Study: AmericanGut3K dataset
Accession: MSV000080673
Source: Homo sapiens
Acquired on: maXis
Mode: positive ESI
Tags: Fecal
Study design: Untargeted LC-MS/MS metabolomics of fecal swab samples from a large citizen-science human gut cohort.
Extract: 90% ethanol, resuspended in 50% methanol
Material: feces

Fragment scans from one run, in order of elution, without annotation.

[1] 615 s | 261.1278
90.976/18;190.092/6;193.006/8;238.874/6;247.115/6;261.130/100

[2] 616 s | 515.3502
158.964/7;176.138/8;177.111/6;185.187/8;190.900/10;235.151/10;293.828/10;304.809/5;312.942/5;369.230/8;419.240/5;436.938/5;467.138/6;472.292/8;507.829/8;512.370/7;512.422/6;512.460/7;513.290/5;513.373/7;513.670/6;515.355/100

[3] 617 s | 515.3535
112.113/3;133.082/5;153.071/6;208.019/4;307.817/6;347.244/4;374.894/4;399.103/7;411.198/5;455.801/4;469.319/4;473.221/3;479.331/3;488.406/5;513.146/4;513.334/8;513.384/8;515.353/100

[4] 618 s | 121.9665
100.949/4;103.955/9;107.077/9;118.967/4;121.965/100

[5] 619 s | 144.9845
117.979/4;119.970/4;121.928/2;121.966/100;123.966/4;131.962/11;135.988/2;144.983/42

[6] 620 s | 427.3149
101.057/100;133.082/74;163.111/79;165.092/63;165.164/58;183.031/58;190.896/42;205.118/45;213.125/74;233.156/71;299.275/60;303.236/71;357.218/84;377.182/58;425.220/68;425.362/63

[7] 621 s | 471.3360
107.085/4;347.094/3;356.121/4;372.172/4;403.962/5;404.745/5;407.304/3;411.165/4;411.207/3;428.075/4;450.803/9;468.424/6;469.208/6;469.304/4;471.329/100

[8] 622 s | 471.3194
133.975/70;135.964/51;137.131/51;145.089/65;218.088/78;249.072/57;342.300/73;347.009/62;353.136/46;410.179/76;427.275/54;427.936/100;429.003/51;430.969/62;455.771/62;468.362/51;469.394/59

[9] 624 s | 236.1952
119.088/35;120.079/24;124.075/23;133.101/100;147.122/32;150.129/79;151.129/23;159.115/20;166.154/29;179.104/18;193.175/23

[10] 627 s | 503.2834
79.053/8;115.961/9;116.051/6;284.882/6;290.963/5;365.265/4;415.226/5;438.981/10;443.321/6;457.280/6;457.315/5;458.284/13;466.008/8;501.087/8;501.341/33;503.281/100

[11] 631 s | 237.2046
83.083/12;105.069/26;121.101/12;133.099/47;147.108/13;150.125/25;165.905/20;237.204/100
